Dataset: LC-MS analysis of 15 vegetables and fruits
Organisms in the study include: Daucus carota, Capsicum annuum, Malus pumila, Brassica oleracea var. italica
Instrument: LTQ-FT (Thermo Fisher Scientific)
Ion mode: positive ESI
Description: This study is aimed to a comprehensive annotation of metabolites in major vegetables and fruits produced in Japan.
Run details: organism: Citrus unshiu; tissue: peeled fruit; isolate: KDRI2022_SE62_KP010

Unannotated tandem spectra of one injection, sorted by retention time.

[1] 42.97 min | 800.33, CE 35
357.31	64
414.32	112
506.16	75
540.47	86
557.99	90
602.19	560
620.16	1000
637.18	99
638.22	197
687.37	55
706.23	84
724.30	76
755.29	58
764.49	83
781.58	284
782.27	846
787.73	239
790.98	103

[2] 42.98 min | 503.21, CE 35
173.10	324
198.79	304
219.07	274
260.39	281
299.02	340
309.55	335
321.03	255
323.23	359
341.42	790
356.03	360
372.16	465
437.73	324
441.47	539
457.09	396
484.49	1000
485.52	751
489.26	270
493.62	795

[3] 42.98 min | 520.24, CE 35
202.35	172
214.04	210
236.94	199
248.86	145
345.25	220
373.20	586
389.11	187
394.38	139
445.07	259
457.03	162
473.98	220
475.11	154
476.21	150
484.74	273
498.97	152
502.35	1000
503.25	378
508.39	185

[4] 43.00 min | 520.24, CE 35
168.29	229
184.09	295
206.95	248
251.14	244
273.02	360
330.28	200
353.50	224
355.60	354
357.25	317
358.31	195
373.16	796
432.06	195
457.05	485
474.78	193
476.29	311
484.11	442
502.21	1000
503.24	571

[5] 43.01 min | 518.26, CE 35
148.99	118
161.08	59
189.12	134
207.01	1000
224.84	33
231.00	126
249.00	153
255.11	40
294.39	32
338.42	42
344.33	32
429.30	35
436.98	74
454.15	100
454.95	430
472.92	544
500.33	152
509.21	40

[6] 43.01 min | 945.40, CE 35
461.34	260
615.34	330
636.13	378
639.29	473
672.43	270
735.71	383
738.93	806
783.33	396
788.13	1000
843.48	309
853.47	545
879.49	285
899.95	277
908.54	258
923.47	425
926.94	364
927.55	721
928.53	544

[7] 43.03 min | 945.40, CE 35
463.26	252
467.14	257
473.18	464
503.49	320
574.54	263
594.29	341
704.70	247
764.25	243
841.21	565
849.92	583
854.46	257
858.78	491
872.64	327
882.80	430
895.64	406
899.92	861
926.89	575
931.14	1000

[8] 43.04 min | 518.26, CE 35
149.03	34
189.14	140
207.06	1000
225.06	66
230.99	72
248.93	269
298.38	84
340.53	26
356.22	128
388.98	29
419.18	33
437.02	104
454.35	100
455.06	512
472.97	447
483.24	32
500.02	64
508.83	36

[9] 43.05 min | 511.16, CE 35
201.76	19
229.08	30
287.04	14
305.15	23
337.74	23
342.32	34
348.32	28
349.14	14
367.06	14
381.45	18
395.17	27
422.41	19
425.31	85
467.29	1000
481.04	17
492.27	27
493.26	78
501.94	20

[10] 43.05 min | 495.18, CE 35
244.96	12
247.09	33
271.09	39
289.09	37
391.29	13
409.33	75
433.26	29
451.21	1000

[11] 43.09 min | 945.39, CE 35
482.04	122
497.95	212
500.00	211
617.51	208
635.31	220
660.23	150
679.23	205
731.24	185
735.38	1000
755.21	109
765.62	239
783.37	169
794.09	106
825.40	297
838.65	99
850.42	129
901.57	137
927.06	376

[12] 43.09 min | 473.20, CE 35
207.09	385
207.98	332
209.03	313
225.25	121
226.09	137
227.05	220
231.16	166
232.16	245
233.09	135
325.23	163
342.31	117
343.26	373
413.32	158
438.52	220
439.22	263
455.36	121
456.30	533
457.25	1000

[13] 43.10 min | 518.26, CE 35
149.07	32
161.01	57
165.12	24
189.07	140
207.02	1000
224.94	46
231.01	91
248.94	180
298.23	38
396.47	24
436.66	20
437.29	50
454.00	53
454.99	483
472.96	406
479.95	26
499.98	27
500.59	20

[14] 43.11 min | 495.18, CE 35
245.11	14
247.15	28
271.12	33
289.14	43
391.22	15
409.26	67
433.28	25
451.23	1000
477.25	16

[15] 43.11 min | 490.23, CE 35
279.22	153
308.90	68
329.25	200
360.24	495
367.17	148
368.33	85
371.45	93
376.32	203
385.44	68
405.17	71
429.23	1000
430.25	73
443.51	70
444.80	147
447.37	142
472.16	107
473.28	478
482.46	92

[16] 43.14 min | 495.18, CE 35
247.09	31
271.04	34
289.15	38
391.34	18
409.35	77
433.38	21
451.25	1000
477.15	17

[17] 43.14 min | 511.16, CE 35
229.05	28
238.80	12
271.30	11
286.72	19
303.12	17
326.53	11
330.61	12
346.55	13
348.20	22
369.22	17
414.52	11
425.28	120
450.32	23
467.25	1000
468.50	23
492.24	30
493.35	35
501.89	17

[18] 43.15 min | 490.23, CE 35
279.18	161
308.96	46
327.14	48
329.23	93
347.23	124
360.24	500
367.46	50
369.21	75
371.40	63
376.18	73
389.32	55
429.25	1000
430.29	98
445.29	96
447.41	76
455.10	52
472.14	61
473.16	196

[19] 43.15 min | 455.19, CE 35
162.88	66
189.04	169
191.18	97
207.15	449
217.04	94
231.01	147
249.20	104
275.18	109
293.00	109
333.20	64
351.35	112
365.46	65
369.23	708
393.43	156
411.29	397
419.22	273
427.48	84
437.27	1000

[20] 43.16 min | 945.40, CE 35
313.48	99
606.51	91
618.33	121
619.36	92
717.24	79
735.33	1000
736.52	337
754.46	142
757.13	101
761.78	85
765.24	123
844.29	82
872.48	96
885.61	143
892.86	103
908.30	186
927.43	84
928.77	187

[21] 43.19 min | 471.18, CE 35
141.89	118
162.98	85
187.01	118
196.90	100
205.15	299
223.06	1000
273.11	103
289.31	92
327.74	86
347.08	86
349.21	160
367.20	103
409.14	326
425.27	442
427.25	818
435.09	176
453.09	442
453.95	111

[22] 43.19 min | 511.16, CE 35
198.75	13
210.07	21
229.24	50
303.18	20
327.12	11
342.28	45
343.23	17
348.14	41
349.98	13
380.27	16
386.28	10
395.11	25
406.97	18
411.36	25
425.20	34
467.24	1000
493.15	60
493.94	33

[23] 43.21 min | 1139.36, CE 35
396.16	308
403.44	159
538.40	276
641.21	1000
739.48	130
740.17	259
866.15	130
890.45	221
929.16	776
945.81	418
964.38	235
978.91	139
991.87	312
1018.97	216
1021.22	614
1065.95	308
1084.18	756
1086.61	696

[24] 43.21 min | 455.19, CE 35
160.97	182
163.04	306
189.09	269
207.01	570
253.02	92
293.19	165
315.06	160
351.11	132
369.35	1000
377.24	98
383.31	139
393.29	153
395.36	116
397.41	102
411.36	297
419.20	245
436.77	386
437.40	539

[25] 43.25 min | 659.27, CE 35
393.20	560
409.22	283
411.28	720
417.06	396
419.36	322
437.20	484
455.19	371
471.23	441
496.26	269
497.27	278
515.10	717
555.34	511
581.29	328
599.26	1000
613.35	924
623.19	277
628.09	278
641.24	928

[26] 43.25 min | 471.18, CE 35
161.14	109
187.01	104
223.08	519
331.31	163
337.10	104
339.49	147
353.32	98
363.18	117
364.87	114
367.38	392
383.49	112
407.29	138
409.38	175
425.37	740
427.21	1000
435.31	124
443.34	124
453.36	653

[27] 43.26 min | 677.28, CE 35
369.25	166
393.28	144
411.28	176
419.21	65
429.23	80
437.31	68
455.21	176
476.26	154
515.12	70
555.22	68
568.99	79
573.32	105
599.21	205
613.08	94
617.23	174
629.97	63
631.26	134
659.17	1000

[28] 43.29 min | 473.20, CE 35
186.92	162
207.19	189
225.11	786
311.10	252
351.25	190
367.20	299
369.14	359
385.17	260
395.06	137
409.21	172
411.20	273
413.19	212
419.43	186
427.31	676
429.34	713
437.22	409
444.87	135
455.12	1000

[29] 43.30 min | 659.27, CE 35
333.21	213
391.16	352
393.34	615
409.11	202
411.30	857
419.21	354
437.18	458
455.27	612
471.20	231
515.20	601
519.23	204
537.31	323
553.24	185
555.23	656
581.20	330
599.29	1000
613.27	684
641.28	764

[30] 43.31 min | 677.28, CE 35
341.30	91
369.24	182
393.29	143
411.17	191
419.18	97
429.21	114
455.22	220
476.29	213
477.37	106
515.31	91
537.46	84
555.23	137
599.29	162
613.13	155
617.37	187
631.30	180
641.20	75
659.18	1000

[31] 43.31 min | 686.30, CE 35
369.28	85
393.12	97
395.24	51
409.24	97
425.20	24
427.33	204
435.19	35
443.19	104
444.57	35
445.27	246
453.23	59
471.21	76
489.12	1000
506.16	27
507.27	41
650.39	43
667.14	55
668.14	46

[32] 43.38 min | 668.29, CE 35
339.29	11
349.27	12
367.22	39
375.19	158
383.27	16
391.24	12
393.20	11
407.24	32
409.33	47
425.21	265
427.24	92
435.28	36
453.23	44
471.16	1000
471.78	10
489.08	12
505.95	17
632.43	18

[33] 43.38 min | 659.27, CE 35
373.15	137
391.23	212
393.27	585
409.28	223
411.27	754
419.29	403
437.30	405
455.30	362
515.29	433
528.22	188
537.30	217
553.22	157
555.33	562
581.26	378
599.21	1000
613.21	733
640.66	134
641.27	397

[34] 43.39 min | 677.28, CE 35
341.26	55
369.19	88
393.20	104
411.29	122
419.26	60
437.22	113
455.17	162
476.23	69
537.30	69
555.24	116
573.24	57
581.29	64
599.27	185
613.03	133
617.37	180
631.22	141
641.00	66
659.17	1000

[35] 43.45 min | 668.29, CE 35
331.24	10
339.23	11
367.18	38
375.20	142
383.37	18
391.31	11
393.13	14
407.23	28
409.26	43
425.20	236
427.17	91
435.25	27
453.29	45
471.17	1000
489.18	10
506.00	23
632.54	13

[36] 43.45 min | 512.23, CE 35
182.96	125
229.26	157
286.33	252
302.50	121
314.19	163
324.19	207
332.01	144
342.27	1000
344.38	109
381.20	391
409.42	181
423.57	126
435.22	185
437.46	251
445.37	136
470.67	162
494.33	922
495.30	245

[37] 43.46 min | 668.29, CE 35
367.29	49
368.36	30
375.24	172
376.27	96
407.30	30
409.13	46
410.36	49
425.16	241
426.20	225
427.18	69
428.27	71
453.20	29
454.29	42
471.17	999
472.20	1000
506.05	29
632.73	34
633.72	32

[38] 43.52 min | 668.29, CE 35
339.29	18
367.26	41
375.18	145
383.19	13
389.23	15
391.25	19
393.17	16
403.17	12
407.24	27
409.32	49
425.22	276
427.18	96
435.29	32
453.31	53
471.15	1000
489.17	14
506.06	25
632.27	14

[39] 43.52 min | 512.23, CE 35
183.13	47
210.94	59
300.27	44
304.88	64
342.26	1000
353.27	58
381.31	371
397.15	73
409.33	53
423.16	44
450.50	80
453.12	36
468.22	38
494.22	437
495.24	37
502.83	50
503.67	49
512.11	50

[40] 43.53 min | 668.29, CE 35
367.20	26
375.17	162
376.25	107
408.30	34
409.25	41
410.32	38
425.17	235
426.18	245
427.22	82
428.31	81
435.34	29
453.22	55
454.31	50
471.12	1000
472.18	906
489.16	30
490.18	26
632.70	32

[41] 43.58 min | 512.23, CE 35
183.17	153
211.04	102
305.08	65
342.32	1000
347.08	68
353.13	219
354.37	77
365.03	116
381.27	411
383.09	94
393.06	91
396.99	90
409.18	63
467.41	80
476.29	111
494.34	609
495.29	155
503.22	61

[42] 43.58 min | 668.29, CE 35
367.25	49
368.32	27
375.15	149
376.21	91
383.12	31
407.29	25
409.22	48
410.23	44
425.19	225
426.20	196
427.22	91
428.28	78
435.22	29
453.20	34
454.22	33
471.21	1000
472.22	722
632.54	21

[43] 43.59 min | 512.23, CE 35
183.04	48
207.05	84
247.17	73
282.46	45
342.25	76
343.32	112
355.47	90
381.22	74
382.21	87
403.20	59
407.15	69
409.13	94
439.39	68
451.34	58
467.29	1000
469.29	183
477.30	106
495.30	301

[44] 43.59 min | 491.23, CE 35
339.19	107
341.27	202
349.27	79
367.24	200
369.32	219
385.18	372
395.31	75
409.15	96
411.21	220
413.14	195
427.11	202
429.21	221
431.17	63
437.20	166
445.16	650
447.14	125
455.09	371
473.10	1000

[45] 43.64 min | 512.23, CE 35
207.13	82
229.15	39
342.17	69
343.34	71
363.21	53
382.26	48
409.32	89
423.55	52
433.27	57
438.27	48
451.18	93
453.38	120
467.33	1000
469.28	173
477.40	98
485.28	50
489.24	38
495.20	274

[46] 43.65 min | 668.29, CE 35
368.28	50
375.20	108
376.17	92
377.23	80
409.35	79
411.16	54
425.31	107
426.24	207
427.24	294
428.23	126
471.22	452
472.25	1000
473.30	702
558.33	314
571.25	99
580.30	927
589.22	115
633.42	51

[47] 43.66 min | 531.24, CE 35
207.14	214
225.16	853
299.30	336
320.99	262
326.78	534
327.39	183
339.07	238
369.19	529
400.36	229
409.40	177
422.36	273
441.26	150
459.41	195
473.17	216
477.29	260
485.21	176
487.37	284
513.19	1000

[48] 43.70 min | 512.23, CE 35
183.14	97
191.10	62
207.11	141
237.00	58
247.03	63
295.12	70
315.22	87
369.11	67
381.36	94
387.25	55
403.12	62
409.27	165
451.12	73
453.09	158
467.33	1000
469.19	197
494.25	71
495.30	490

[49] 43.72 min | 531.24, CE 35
205.06	112
207.22	348
218.93	86
225.07	1000
270.88	121
299.10	116
306.82	149
327.14	225
351.34	103
369.33	232
400.07	85
444.81	133
469.41	100
495.24	260
503.12	95
513.19	969
514.20	97
522.57	85

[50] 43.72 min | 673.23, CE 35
203.03	170
429.19	19
449.26	403
457.33	21
461.08	43
472.19	20
475.29	37
493.28	623
509.31	20
511.20	350
541.26	39
552.97	36
582.07	26
582.74	26
599.26	43
611.32	112
629.31	1000
655.40	156

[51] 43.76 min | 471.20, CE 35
160.98	127
161.97	115
207.09	159
367.20	163
368.23	353
369.23	233
384.30	120
392.44	122
409.27	110
410.24	269
411.21	306
425.23	146
426.21	1000
427.22	1000
428.27	449
429.24	335
454.23	263
455.27	378

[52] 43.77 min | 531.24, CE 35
162.78	142
207.06	209
225.19	752
307.17	129
327.09	513
358.33	142
369.07	129
387.60	272
413.06	274
415.89	193
452.02	163
453.01	187
469.15	193
470.86	336
487.27	242
513.01	1000
516.17	213
521.89	178

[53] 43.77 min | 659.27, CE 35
375.38	219
391.25	271
393.20	799
411.20	411
419.25	525
437.29	646
501.39	230
515.28	220
518.38	254
519.32	392
537.41	188
553.19	248
555.30	376
581.14	403
591.90	562
599.32	1000
613.16	419
640.76	235

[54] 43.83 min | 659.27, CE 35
393.31	601
411.25	317
419.13	302
437.16	341
455.26	157
518.47	198
519.37	220
537.29	239
553.26	251
555.18	479
563.22	180
581.21	269
591.95	354
599.19	1000
613.21	327
615.30	176
623.10	167
641.21	397

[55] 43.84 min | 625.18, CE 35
317.16	132
319.12	309
330.07	86
343.05	105
361.08	266
423.14	59
427.18	84
441.10	57
445.05	73
463.11	56
479.26	50
518.26	55
564.21	61
565.31	54
571.13	126
589.15	1000
606.35	152
607.19	555

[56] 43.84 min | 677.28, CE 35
393.36	236
411.32	109
435.25	108
453.34	102
455.16	171
515.35	115
519.19	297
537.26	300
545.21	95
555.28	383
563.17	135
581.34	269
599.28	441
615.20	152
617.23	520
631.22	199
641.32	143
659.26	1000

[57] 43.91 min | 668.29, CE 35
331.09	15
367.16	34
373.21	15
375.15	159
383.15	16
407.27	32
409.32	51
425.20	250
427.34	78
435.27	28
453.27	43
471.23	1000
486.15	16
489.16	16
506.21	17
632.47	15
649.27	18
650.33	22

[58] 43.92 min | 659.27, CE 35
391.24	199
393.23	451
411.31	202
419.31	379
437.26	375
455.27	197
456.35	156
497.23	201
535.27	252
553.23	291
555.40	561
563.23	199
581.17	641
599.22	1000
613.18	590
615.39	207
623.25	145
641.04	586

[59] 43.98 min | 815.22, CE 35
272.09	13
289.06	16
300.96	17
331.24	15
332.21	77
347.12	1000
389.16	27
415.21	18
451.04	20
593.10	14
653.50	12
743.29	14
750.21	13
760.98	16
778.67	20
779.30	34
782.58	17
796.96	418

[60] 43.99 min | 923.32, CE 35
389.40	316
444.66	233
481.21	357
499.23	237
500.13	239
558.47	710
602.88	353
648.14	374
669.65	310
685.77	425
723.30	387
767.62	658
773.74	1000
830.41	361
853.00	567
861.29	416
888.87	889
890.09	811
